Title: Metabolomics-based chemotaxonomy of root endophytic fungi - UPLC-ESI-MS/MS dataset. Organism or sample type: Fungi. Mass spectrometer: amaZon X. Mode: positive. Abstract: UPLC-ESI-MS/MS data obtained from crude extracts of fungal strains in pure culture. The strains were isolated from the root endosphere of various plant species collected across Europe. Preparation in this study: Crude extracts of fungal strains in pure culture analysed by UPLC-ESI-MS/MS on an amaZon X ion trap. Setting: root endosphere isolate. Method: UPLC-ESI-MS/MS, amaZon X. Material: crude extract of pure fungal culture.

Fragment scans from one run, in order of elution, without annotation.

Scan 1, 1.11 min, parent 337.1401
msms <- data.frame(peak_mz = c(205.0801, 267.0573, 189.0294, 249.0476, 231.0615, 143.0692, 206.0679, 221.0617, 268.0710, 190.0800, 144.0300, 250.0105, 115.1470, 222.0936, 319.1642, 232.0235, 318.0123, 203.0636, 204.1144, 266.1772, 291.1026, 156.0218),
  y = c(100, 86, 66, 39, 30, 24, 16, 15, 13, 10, 5, 5, 5, 4, 4, 3, 2, 2, 1, 1, 1, 1))

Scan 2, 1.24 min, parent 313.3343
msms <- data.frame(peak_mz = c(296.2842, 165.0634, 137.1210, 286.8665, 253.9478, 296.9401, 251.0217, 293.9385, 196.0531, 295.0415, 214.0843, 282.9594, 257.1759, 240.1339, 278.2895, 281.0217, 133.1155, 272.9286, 262.2141, 266.9906, 144.1436, 259.0532),
  y = c(100, 68, 61, 61, 51, 48, 43, 42, 41, 40, 36, 28, 26, 25, 25, 23, 22, 22, 21, 21, 20, 18))

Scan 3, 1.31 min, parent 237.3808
msms <- data.frame(peak_mz = c(195.0438, 207.0501, 206.0467, 173.0929, 219.0362, 177.0453, 165.0644, 220.1337, 118.1112, 218.0889, 202.0004, 131.1575, 194.0258, 166.0761, 213.9862, 163.1406, 178.1624, 170.9751, 220.9594, 161.1148, 204.1468, 216.9283),
  y = c(100, 72, 49, 45, 45, 45, 38, 16, 13, 13, 10, 10, 8, 7, 6, 5, 5, 5, 4, 3, 3, 3))

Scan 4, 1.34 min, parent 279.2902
msms <- data.frame(peak_mz = c(219.0263, 261.0854, 262.0325, 165.1262, 200.9364, 263.1754, 149.1364, 147.1011, 223.0696, 202.0220, 205.9573, 220.0594, 151.0531, 263.9785, 236.0223, 159.0965, 221.2714, 131.0531, 235.0980, 261.2811, 209.0486, 208.1469),
  y = c(100, 70, 41, 40, 40, 39, 29, 26, 25, 24, 23, 18, 17, 16, 16, 15, 14, 14, 14, 13, 12, 12))

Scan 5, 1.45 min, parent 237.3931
msms <- data.frame(peak_mz = c(195.0693, 206.0381, 218.0951, 165.0866, 173.0770, 219.0438, 177.1138, 207.0407, 118.0721, 195.9863, 131.1004, 208.0119, 176.0842, 193.1153, 220.0439, 191.9865, 141.0844, 181.9282, 159.1853, 177.9974, 133.0530, 121.0845),
  y = c(100, 76, 73, 71, 60, 50, 35, 30, 27, 16, 15, 14, 9, 8, 8, 8, 8, 7, 7, 6, 6, 5))

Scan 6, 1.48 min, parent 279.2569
msms <- data.frame(peak_mz = c(219.0291, 260.0419, 208.0654, 201.0108, 261.1974, 261.0306, 189.2286, 205.0637, 245.1658, 243.1536, 263.1224, 262.0024, 220.0777, 263.9958, 217.9906, 163.1297, 234.1119, 273.1482, 260.8100, 121.1470, 214.0159, 248.0787),
  y = c(100, 38, 29, 29, 28, 27, 26, 24, 24, 23, 20, 18, 18, 15, 14, 13, 13, 12, 11, 10, 10, 9))

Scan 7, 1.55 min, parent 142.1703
msms <- data.frame(peak_mz = c(113.1710, 122.9285, 105.0718),
  y = c(100, 49, 18))

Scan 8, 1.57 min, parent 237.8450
msms <- data.frame(peak_mz = c(206.0581, 218.0979, 118.0998, 219.1743, 218.9919, 221.1190, 219.9564, 206.9278, 195.0251, 177.0552, 161.0220, 192.1637, 133.1451, 179.0712, 202.9904, 159.1416, 196.1217, 144.1156, 162.9908, 152.0532, 162.0530, 220.1306),
  y = c(100, 55, 50, 25, 16, 10, 9, 9, 8, 7, 7, 7, 7, 6, 6, 6, 6, 5, 5, 5, 5, 5))

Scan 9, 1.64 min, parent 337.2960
msms <- data.frame(peak_mz = c(205.0815, 267.0704, 189.0283, 249.0489, 143.0769, 231.0775, 206.0879, 221.0971, 268.0686, 189.9952, 250.0739, 319.1011, 232.0976, 203.0483, 193.0769, 144.0430, 222.0845, 303.3113, 301.1144, 331.0496, 276.8949, 116.1119),
  y = c(100, 90, 80, 39, 31, 26, 17, 14, 10, 9, 6, 6, 6, 5, 3, 3, 2, 2, 2, 2, 2, 1))

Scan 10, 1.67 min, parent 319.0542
msms <- data.frame(peak_mz = c(301.0635, 211.0716, 283.1017, 302.0698, 265.0806, 299.0686, 247.0541, 241.0527, 231.0426, 235.0198, 284.0212, 212.0612, 232.0388, 237.1315, 266.9835, 233.0964, 298.8173, 300.0284, 209.2449, 216.9536, 209.0570, 227.0993),
  y = c(100, 33, 21, 15, 10, 6, 6, 5, 3, 3, 3, 2, 2, 2, 2, 2, 1, 1, 1, 1, 1, 1))

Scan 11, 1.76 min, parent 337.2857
msms <- data.frame(peak_mz = c(205.0920, 267.0593, 189.0513, 249.0426, 231.0610, 143.0696, 268.0499, 206.0534, 221.0884, 115.0561, 189.9970, 203.1144, 250.0648, 319.0253, 222.0423, 232.0249, 144.1016, 292.0077, 193.0607, 252.0477, 318.0753, 204.0575),
  y = c(100, 87, 81, 33, 32, 23, 17, 17, 15, 7, 6, 5, 4, 4, 4, 4, 3, 2, 2, 2, 2, 2))

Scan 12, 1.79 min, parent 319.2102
msms <- data.frame(peak_mz = c(301.0515, 211.0477, 302.0744, 283.0969, 265.0484, 241.0130, 289.0064, 212.0963, 266.0942, 246.9882, 235.0783, 299.9650, 275.9573, 209.0675, 241.2143, 188.8658, 231.0588, 124.0086, 302.9874, 172.9905, 289.3366, 284.0582),
  y = c(100, 36, 20, 18, 10, 7, 5, 5, 4, 4, 4, 3, 3, 2, 2, 2, 2, 2, 2, 2, 2, 2))

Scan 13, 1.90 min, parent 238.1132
msms <- data.frame(peak_mz = c(206.1116, 118.0489, 220.2030, 218.0574, 192.0581, 194.9992, 191.0155, 200.0531, 207.0428, 221.0962, 192.9934, 196.9225, 176.1215, 174.1777, 201.1302, 109.8966, 190.0219, 154.0838, 222.8657, 139.1156, 178.1469, 136.1782),
  y = c(100, 27, 18, 18, 18, 17, 14, 13, 12, 11, 10, 10, 9, 8, 8, 8, 7, 6, 6, 6, 6, 5))

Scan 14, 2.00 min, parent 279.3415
msms <- data.frame(peak_mz = c(218.9908, 148.9939, 261.1022, 219.9830, 177.1472, 151.0938, 135.0962, 201.0272, 188.1154, 180.1039, 209.0985, 263.0214, 260.0560, 234.0786, 158.8970, 214.7726, 247.0533, 236.8669, 145.1467, 106.0844, 252.0263, 223.2402),
  y = c(100, 97, 90, 60, 43, 42, 40, 35, 33, 33, 32, 30, 27, 27, 26, 25, 24, 21, 21, 21, 21, 21))

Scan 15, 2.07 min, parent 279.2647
msms <- data.frame(peak_mz = c(219.0316, 262.0771, 164.9429, 179.9871, 245.2010, 262.9467, 261.0811, 233.9872, 163.1273, 261.8544, 234.8870, 149.1306, 249.0362, 197.0220, 199.9905, 121.1242, 209.0523, 251.9265, 175.1581, 159.1463, 233.7715, 238.9697),
  y = c(100, 58, 46, 45, 42, 40, 39, 36, 29, 26, 25, 22, 21, 20, 19, 19, 18, 17, 16, 16, 16, 16))

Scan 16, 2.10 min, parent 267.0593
msms <- data.frame(peak_mz = c(189.0259, 205.0374, 249.0845, 143.0418, 247.1924, 248.0964, 221.1351, 189.9659, 220.2144, 202.9772, 222.0280, 206.0567, 190.9722, 192.0532, 231.1583, 257.1733, 123.1601, 249.9310, 211.1339, 149.1153, 179.8972, 193.1423),
  y = c(100, 62, 33, 32, 25, 18, 17, 10, 8, 7, 7, 7, 6, 6, 6, 6, 5, 5, 4, 4, 4, 4))

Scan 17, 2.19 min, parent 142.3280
msms <- data.frame(peak_mz = c(113.1206, 124.0849, 131.9896, 123.2353),
  y = c(100, 27, 11, 5))

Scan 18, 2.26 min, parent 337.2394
msms <- data.frame(peak_mz = c(205.0728, 267.0412, 189.0437, 249.0648, 231.0803, 143.0689, 268.0352, 206.0951, 221.0959, 190.0802, 232.0432, 250.0550, 193.0445, 203.0979, 204.0458, 318.9009, 115.1073, 321.2987, 319.0693, 144.0581, 303.1494, 291.9760),
  y = c(100, 72, 66, 32, 22, 19, 12, 11, 11, 4, 4, 4, 3, 2, 2, 2, 2, 2, 2, 2, 1, 1))

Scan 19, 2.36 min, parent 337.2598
msms <- data.frame(peak_mz = c(205.0717, 267.0196, 189.0165, 143.0631, 249.0856, 231.0493, 206.1094, 268.0402, 221.0805, 190.0950, 203.1344, 144.0465, 232.0842, 250.0681, 319.1451, 193.0869, 222.0865, 319.9749, 265.9731, 318.0862, 320.2356, 171.0532),
  y = c(100, 82, 81, 32, 31, 29, 20, 15, 10, 9, 6, 4, 4, 4, 3, 3, 3, 1, 1, 1, 1, 1))

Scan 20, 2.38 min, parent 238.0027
msms <- data.frame(peak_mz = c(206.0217, 219.0667, 193.0818, 221.1459, 195.0520, 192.0503, 207.0321, 218.1403, 220.1272, 147.0969, 117.1154, 210.0837, 201.1158, 207.9905, 160.1503, 118.0384, 176.1157, 177.0341, 149.9593, 132.8679, 148.9903, 102.0214),
  y = c(100, 25, 17, 16, 11, 11, 11, 8, 8, 7, 7, 7, 7, 6, 6, 6, 6, 5, 5, 4, 4, 3))

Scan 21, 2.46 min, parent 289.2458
msms <- data.frame(peak_mz = c(271.0456, 211.0229, 272.0938, 253.1250, 240.9910, 241.1966, 224.9732, 177.0874, 212.0058, 272.9686, 265.8433, 242.0056, 261.0748, 134.0613, 270.3135, 182.1396, 215.1579, 201.1470, 244.0229, 205.0219, 268.0529, 230.1151),
  y = c(100, 52, 26, 17, 13, 11, 11, 8, 8, 8, 7, 7, 7, 6, 6, 5, 5, 4, 4, 3, 3, 3))

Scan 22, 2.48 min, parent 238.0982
msms <- data.frame(peak_mz = c(206.0018, 219.0683, 118.0625, 208.9728, 218.0495, 192.0860, 207.1595, 191.0703, 221.2384, 213.9948, 194.0844, 193.1120, 133.1129, 214.7727, 207.9593, 153.0532, 219.8984, 111.9907, 181.0216, 220.8030, 210.2236, 161.0217),
  y = c(100, 23, 20, 13, 10, 10, 10, 8, 8, 7, 6, 6, 5, 5, 4, 4, 3, 3, 3, 3, 3, 3))

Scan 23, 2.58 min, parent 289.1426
msms <- data.frame(peak_mz = c(271.0557, 211.0635, 241.0047, 272.0385, 242.1780, 253.0828, 207.1465, 269.9016, 116.0531, 277.8968, 137.1469, 247.8746, 134.1241, 254.0369, 188.1674, 208.9721, 154.9592, 245.0936, 194.9331, 201.8966, 124.9283, 243.0716),
  y = c(100, 59, 18, 17, 10, 8, 8, 8, 6, 6, 5, 5, 5, 4, 4, 4, 4, 4, 4, 4, 4, 4))

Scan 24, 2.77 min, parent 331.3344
msms <- data.frame(peak_mz = c(313.1671, 314.0945, 169.0847, 315.0806, 247.9282, 312.0583, 284.0359, 161.0815, 233.2221, 170.0188, 299.9698, 318.0108, 308.9360, 303.1346, 230.0997, 225.0219, 285.7738, 323.0845, 306.7095, 143.0039, 288.7096, 220.9041),
  y = c(100, 24, 12, 6, 4, 4, 3, 3, 3, 3, 3, 2, 2, 2, 2, 2, 2, 2, 1, 1, 1, 1))

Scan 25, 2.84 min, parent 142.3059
msms <- data.frame(peak_mz = c(113.2276, 125.0823, 123.9891, 126.0796),
  y = c(100, 38, 15, 7))

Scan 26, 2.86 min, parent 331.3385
msms <- data.frame(peak_mz = c(313.1829, 314.1533, 169.0887, 312.0684, 315.0528, 284.9502, 312.2109, 325.0531, 253.1438, 170.0414, 302.1679, 286.0524, 290.1493, 317.0180, 215.9591, 302.3788, 162.9653, 264.7411, 310.0233, 230.0220, 207.9602, 182.0506),
  y = c(100, 23, 11, 5, 3, 3, 3, 3, 2, 2, 2, 2, 2, 2, 2, 2, 1, 1, 1, 1, 1, 1))

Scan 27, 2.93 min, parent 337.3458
msms <- data.frame(peak_mz = c(205.0995, 267.0415, 189.0504, 249.0544, 231.0521, 143.0477, 221.1044, 206.1071, 268.0382, 190.0479, 250.0818, 115.0891, 232.1166, 319.0804, 222.0225, 318.0649, 306.0030, 303.2761, 144.0217, 204.0153, 295.1083, 304.9297),
  y = c(100, 96, 74, 36, 31, 25, 19, 18, 12, 9, 6, 4, 4, 4, 3, 2, 2, 2, 2, 1, 1, 1))

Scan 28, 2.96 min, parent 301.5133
msms <- data.frame(peak_mz = c(283.0780, 169.0535, 284.0405, 265.0665, 282.0667, 285.1197, 253.9815, 282.2899, 170.0429, 257.9828, 247.0128, 209.1223, 229.0218, 266.0860, 255.9434, 272.9284, 271.2729, 215.9611, 211.0286, 240.1446, 217.0833, 237.9615),
  y = c(100, 60, 33, 30, 8, 7, 5, 4, 4, 4, 4, 3, 3, 3, 3, 3, 3, 3, 3, 2, 2, 2))

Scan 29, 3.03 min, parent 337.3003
msms <- data.frame(peak_mz = c(205.0763, 267.0535, 189.0365, 249.0569, 231.0630, 143.0613, 221.1078, 206.0805, 268.0667, 190.0394, 250.1082, 232.1088, 115.1357, 203.0872, 319.1741, 320.0699, 144.0724, 174.0013, 194.0726, 241.0622, 318.8879, 318.1428),
  y = c(100, 73, 48, 26, 24, 22, 13, 11, 10, 9, 7, 5, 4, 4, 4, 3, 3, 3, 2, 2, 1, 1))

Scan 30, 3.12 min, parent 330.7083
msms <- data.frame(peak_mz = c(313.1105, 169.0466, 314.0635, 285.0803, 267.1349, 312.1884, 269.9758, 311.9844, 317.9637, 269.0841, 257.9595, 183.9913, 283.2133, 286.0218, 311.0414, 222.0843, 301.7717, 303.7799, 147.9906, 265.2716, 216.1060, 170.0211),
  y = c(100, 19, 12, 9, 5, 5, 4, 3, 3, 2, 2, 2, 2, 1, 1, 1, 1, 1, 1, 1, 1, 1))

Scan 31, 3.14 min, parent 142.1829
msms <- data.frame(peak_mz = c(124.1157, 115.1768),
  y = c(100, 77))

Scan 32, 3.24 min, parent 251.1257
msms <- data.frame(peak_mz = c(233.1069, 232.1179, 206.9598, 215.0393, 224.0061, 242.0531, 231.0260, 205.9331, 157.9627, 204.9782, 236.9897, 179.0842, 219.0307, 193.0174, 197.1784, 175.0869, 222.1432, 177.0342, 173.1787, 232.2956, 194.1163, 235.9095),
  y = c(100, 50, 26, 22, 17, 13, 12, 12, 11, 11, 10, 10, 10, 10, 10, 10, 9, 9, 8, 8, 8, 8))

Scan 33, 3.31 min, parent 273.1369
msms <- data.frame(peak_mz = c(255.0773, 237.0614, 144.1374, 256.0775, 253.1814, 254.0766, 212.0788, 195.0760, 209.1102, 225.1168, 238.0191, 244.9578, 271.1468, 250.8369, 226.1348, 211.0343, 231.1379, 183.0646, 179.0830, 245.9850, 143.1115, 223.8973),
  y = c(100, 31, 25, 21, 12, 9, 9, 9, 8, 7, 5, 5, 5, 4, 4, 4, 4, 4, 3, 3, 3, 3))

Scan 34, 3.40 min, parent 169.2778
msms <- data.frame(peak_mz = c(149.1236, 126.1469, 123.0403, 140.9837, 139.0804, 150.8953),
  y = c(100, 88, 81, 27, 21, 19))

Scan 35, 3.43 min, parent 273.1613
msms <- data.frame(peak_mz = c(144.0799, 255.0909, 161.1116, 256.1070, 254.1213, 211.1213, 227.9431, 233.9905, 257.1691, 103.0842, 225.0218, 213.9911, 260.2904, 214.2154, 227.1510, 183.0402, 212.1018, 172.9637, 236.2116, 222.9594, 244.0219, 224.0846),
  y = c(100, 90, 75, 51, 40, 20, 19, 18, 14, 13, 12, 12, 11, 11, 11, 10, 10, 10, 9, 9, 9, 9))

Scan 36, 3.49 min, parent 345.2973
msms <- data.frame(peak_mz = c(313.0843, 314.0687, 169.0797, 327.1179, 170.0733, 328.0279),
  y = c(100, 20, 16, 7, 3, 1))

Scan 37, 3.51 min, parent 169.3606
msms <- data.frame(peak_mz = c(128.0360, 150.0827, 139.1467, 133.1153, 136.9289, 140.1156, 141.0830, 150.8925, 114.0170),
  y = c(100, 74, 60, 55, 52, 46, 36, 14, 13))

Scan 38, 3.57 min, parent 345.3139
msms <- data.frame(peak_mz = c(313.0599, 314.1105, 169.0680, 327.1100, 315.2111, 303.9966),
  y = c(100, 18, 16, 6, 2, 1))

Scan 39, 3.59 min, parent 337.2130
msms <- data.frame(peak_mz = c(205.0763, 267.0804, 189.0426, 249.0368, 231.0302, 143.0729, 206.0990, 318.2243, 221.0891, 268.0361, 190.0807, 319.0955, 250.0513, 193.1072, 115.1511, 203.1024, 320.1763, 264.0425, 317.9292, 335.1403, 144.0606, 303.2444),
  y = c(100, 76, 64, 36, 29, 25, 17, 12, 10, 7, 7, 6, 5, 5, 4, 4, 3, 3, 3, 3, 3, 2))

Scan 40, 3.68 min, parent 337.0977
msms <- data.frame(peak_mz = c(205.0673, 189.0266, 267.0512, 249.0435, 231.0972, 143.0474, 318.1613, 221.0836, 206.1266, 319.1684, 320.0831, 115.1209, 236.0196, 193.1207, 203.0504, 317.0369, 263.0673, 321.0538, 314.9659, 198.0878, 239.1025, 275.9662),
  y = c(100, 72, 65, 31, 27, 26, 15, 12, 11, 8, 7, 6, 5, 4, 4, 4, 4, 4, 3, 3, 3, 3))

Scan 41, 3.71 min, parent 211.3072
msms <- data.frame(peak_mz = c(183.1009, 194.1307, 138.1556, 155.1794, 166.0516, 191.0926, 125.0915, 184.1005, 127.1674, 149.1188, 167.0813, 173.0869, 150.0382, 193.1145, 165.0965, 163.1679, 179.1800, 154.0738, 183.7985, 170.1016, 181.0780, 121.1607),
  y = c(100, 35, 27, 19, 16, 13, 11, 10, 8, 7, 7, 6, 6, 6, 4, 4, 3, 3, 3, 3, 3, 3))

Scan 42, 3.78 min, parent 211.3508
msms <- data.frame(peak_mz = c(183.1061, 170.1131, 193.0537, 113.1470, 139.0740, 165.9794, 194.1550, 167.1945, 164.0570, 166.2079, 110.1469, 182.2074, 191.9300, 127.1263, 188.1780, 155.0422, 190.9719, 197.8645, 151.0511, 153.1272, 162.1711),
  y = c(100, 42, 32, 26, 26, 21, 21, 21, 19, 17, 17, 13, 12, 12, 11, 10, 4, 4, 4, 4, 3))

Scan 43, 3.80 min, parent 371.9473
msms <- data.frame(peak_mz = c(354.2401, 352.1978, 134.1088, 355.1999, 313.1141, 353.1846, 263.1506, 336.2562, 268.1215, 307.0797, 337.2024, 133.1278, 327.1627, 177.0963, 334.1434, 318.2669, 151.1094, 236.0262, 335.1147, 280.1322, 282.1378, 226.0933),
  y = c(100, 34, 25, 20, 17, 13, 11, 10, 9, 6, 6, 5, 4, 4, 4, 4, 3, 3, 3, 3, 3, 3))

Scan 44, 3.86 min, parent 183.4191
msms <- data.frame(peak_mz = c(142.0585, 128.0886, 124.0558, 122.0843, 157.1236, 165.0530, 166.1116, 163.1975, 164.0065, 167.9592, 160.2104, 153.9273, 137.0839, 159.8317, 125.0507),
  y = c(100, 27, 15, 7, 6, 6, 4, 3, 2, 2, 2, 1, 1, 1, 1))

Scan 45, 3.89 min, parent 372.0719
msms <- data.frame(peak_mz = c(354.2454, 352.1992, 134.0944, 355.2268, 263.2473, 353.2045, 336.2209, 313.0729, 268.1505, 334.1664, 236.0061, 261.1067, 264.1120, 307.1660, 309.0438, 259.0743, 149.0969, 340.1252, 353.7808, 314.1388, 255.0310, 328.9901),
  y = c(100, 31, 26, 20, 19, 11, 10, 10, 8, 5, 5, 4, 4, 3, 3, 3, 2, 2, 2, 2, 2, 2))

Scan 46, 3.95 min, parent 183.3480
msms <- data.frame(peak_mz = c(142.1052, 128.0559, 165.1234, 164.0513, 137.0822, 158.9281, 157.9272, 121.1471, 140.9532, 142.9322, 115.1464),
  y = c(100, 17, 10, 4, 3, 3, 2, 2, 2, 1, 1))

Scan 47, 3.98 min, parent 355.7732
msms <- data.frame(peak_mz = c(263.1800, 338.2281, 336.2346, 320.2928, 337.0971, 270.1717, 118.1157, 149.1173, 264.1522, 302.2985, 318.1600, 319.9921, 169.0610, 159.1252, 339.1582, 310.1266, 268.2222, 324.0501, 292.0503, 261.1343, 252.1988, 299.1249),
  y = c(100, 85, 80, 23, 23, 22, 20, 17, 16, 11, 10, 9, 9, 9, 8, 8, 8, 8, 7, 7, 7, 7))

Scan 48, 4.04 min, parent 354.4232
msms <- data.frame(peak_mz = c(263.1331, 336.2058, 337.1911, 335.0848, 318.1915, 149.1284, 268.2128, 118.1352, 159.1985, 281.0887, 264.2197, 328.1478, 269.0950, 306.1837, 245.2149, 249.1683, 312.0344, 254.0120, 119.1323, 160.1717, 327.7421, 307.0831),
  y = c(100, 87, 24, 22, 15, 13, 12, 12, 9, 9, 9, 9, 8, 8, 7, 7, 7, 6, 6, 6, 5, 5))

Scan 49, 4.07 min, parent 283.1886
msms <- data.frame(peak_mz = c(265.1401, 247.1966, 169.0291, 264.1149, 263.1633, 205.1093, 163.1105, 149.1273, 265.3022, 237.0902, 170.0303, 239.0466, 248.0513, 137.0380, 151.1567, 223.0925, 265.9394, 248.2544, 153.0900, 181.1237, 125.0929, 107.1205),
  y = c(100, 92, 90, 31, 31, 25, 22, 20, 18, 18, 17, 17, 16, 14, 14, 14, 11, 11, 11, 10, 10, 10))

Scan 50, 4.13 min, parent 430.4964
msms <- data.frame(peak_mz = c(398.3450, 267.1440, 412.2811, 411.1612, 414.1726, 399.2783, 234.0907, 415.1252, 368.2422, 394.2991, 179.1055, 384.2022, 219.2007, 235.0425, 223.0028, 413.2849, 152.1303, 194.1060, 356.1663, 251.1769, 206.1428, 216.1242),
  y = c(100, 81, 69, 47, 39, 37, 36, 31, 28, 26, 23, 17, 17, 17, 16, 16, 16, 15, 15, 14, 14, 14))

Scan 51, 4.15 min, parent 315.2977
msms <- data.frame(peak_mz = c(169.0781, 283.0519, 296.1224, 170.0853, 297.0567, 298.0604, 216.0672, 284.0008, 241.1018, 279.1565, 196.0843, 269.9589, 198.0551, 257.9750, 212.1372, 235.1271, 280.0638, 237.2942, 297.2971, 236.2352, 187.2405, 239.2132),
  y = c(100, 19, 14, 13, 11, 10, 9, 9, 7, 5, 5, 4, 4, 4, 4, 4, 4, 4, 4, 4, 3, 3))

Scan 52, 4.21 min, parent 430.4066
msms <- data.frame(peak_mz = c(412.2599, 428.3135, 267.1469, 299.9794, 398.2789, 411.2003, 413.2042, 414.1819, 384.9994, 216.0760, 394.2186, 310.0792, 388.0473, 234.1618, 169.0606, 384.0631, 311.0991, 412.8929, 340.6639, 355.0946, 402.0431, 207.1095),
  y = c(100, 74, 67, 61, 53, 53, 45, 41, 39, 34, 32, 31, 31, 30, 29, 27, 25, 24, 24, 22, 21, 20))

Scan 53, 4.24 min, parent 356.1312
msms <- data.frame(peak_mz = c(263.1717, 336.1767, 338.2302, 320.2219, 264.1821, 270.1952, 302.2719, 337.2160, 339.1703, 268.1513, 149.0710, 265.1918, 318.1927, 267.0472, 297.0479, 119.1362, 283.1085, 252.2538, 323.1767, 271.1683, 319.1952, 303.2117),
  y = c(100, 31, 28, 25, 19, 11, 11, 11, 9, 8, 6, 6, 5, 5, 4, 3, 3, 3, 3, 3, 3, 2))

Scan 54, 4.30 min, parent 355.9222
msms <- data.frame(peak_mz = c(263.1960, 336.2453, 338.2707, 320.2401, 264.1950, 337.1343, 302.2381, 270.2083, 149.1381, 268.1944, 339.1541, 321.2366, 247.2097, 118.1123, 229.2754, 196.0785, 233.1617, 317.9858, 133.1494, 123.1272, 159.1398, 190.2050),
  y = c(100, 31, 28, 24, 14, 13, 12, 12, 9, 9, 8, 5, 5, 5, 4, 4, 4, 4, 4, 3, 3, 3))

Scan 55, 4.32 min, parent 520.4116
msms <- data.frame(peak_mz = c(503.2120, 504.1957, 502.1201, 501.1257, 502.4799, 457.0845, 458.0510, 460.1986, 505.2067, 484.2059, 473.7841, 404.2413, 275.1396, 456.1112, 462.0123, 511.9369, 473.0857, 328.1051, 407.0860, 394.0528, 485.2120, 440.0893),
  y = c(100, 32, 12, 10, 7, 7, 6, 5, 5, 5, 4, 4, 4, 4, 4, 4, 3, 3, 3, 3, 3, 3))

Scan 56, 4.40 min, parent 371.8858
msms <- data.frame(peak_mz = c(354.2156, 352.1837, 336.2201, 134.1077, 263.1711, 355.2639, 353.1503, 156.1116, 268.1288, 334.1931, 318.2025, 149.1235, 282.2739, 307.0800, 269.0746, 236.0450, 339.0547, 264.2034, 228.0845, 337.1340, 335.1557, 266.1880),
  y = c(100, 34, 18, 15, 12, 9, 9, 9, 7, 7, 6, 3, 3, 3, 3, 3, 3, 3, 3, 2, 2, 2))

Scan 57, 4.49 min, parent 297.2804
msms <- data.frame(peak_mz = c(169.0638, 170.0504, 279.0702, 278.1374, 250.1149, 254.1301, 199.0570, 237.1311, 208.0656, 261.1463, 279.2636, 251.2284, 167.0436, 121.1136, 165.0391, 220.1469, 288.0218, 253.0484, 129.9408, 191.0221, 209.0974, 166.1460),
  y = c(100, 33, 22, 18, 12, 7, 7, 6, 6, 5, 5, 5, 4, 4, 4, 3, 3, 3, 3, 3, 3, 3))

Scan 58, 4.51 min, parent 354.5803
msms <- data.frame(peak_mz = c(263.1721, 336.2029, 149.0968, 268.1847, 264.1571, 337.1428, 335.1833, 318.2377, 245.1965, 159.0891, 317.1694, 184.1660, 334.0716, 231.0589, 177.0335, 319.2012, 195.0562, 309.1411, 318.9830, 280.0633, 196.2285, 169.0547),
  y = c(100, 49, 15, 11, 8, 8, 8, 7, 5, 2, 2, 2, 2, 2, 1, 1, 1, 1, 1, 1, 1, 1))

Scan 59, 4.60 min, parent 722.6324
msms <- data.frame(peak_mz = c(576.3423, 577.2699, 414.3381, 720.3683, 415.3060, 660.2353, 578.3013, 705.4907, 659.2344, 704.2679, 508.1494, 703.9753, 658.1476, 686.0704, 313.0592, 703.1082, 396.1984, 587.4596, 569.4283, 335.2093, 706.2059, 690.7392),
  y = c(100, 50, 47, 30, 26, 15, 10, 9, 7, 7, 6, 5, 5, 5, 5, 5, 4, 4, 4, 4, 3, 3))

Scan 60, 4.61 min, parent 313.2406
msms <- data.frame(peak_mz = c(195.0942, 240.0296, 196.1023, 169.0775, 283.1117, 295.1244, 253.0738, 241.0647, 170.0429, 294.0661, 284.0770),
  y = c(100, 19, 14, 9, 4, 3, 3, 2, 1, 1, 1))
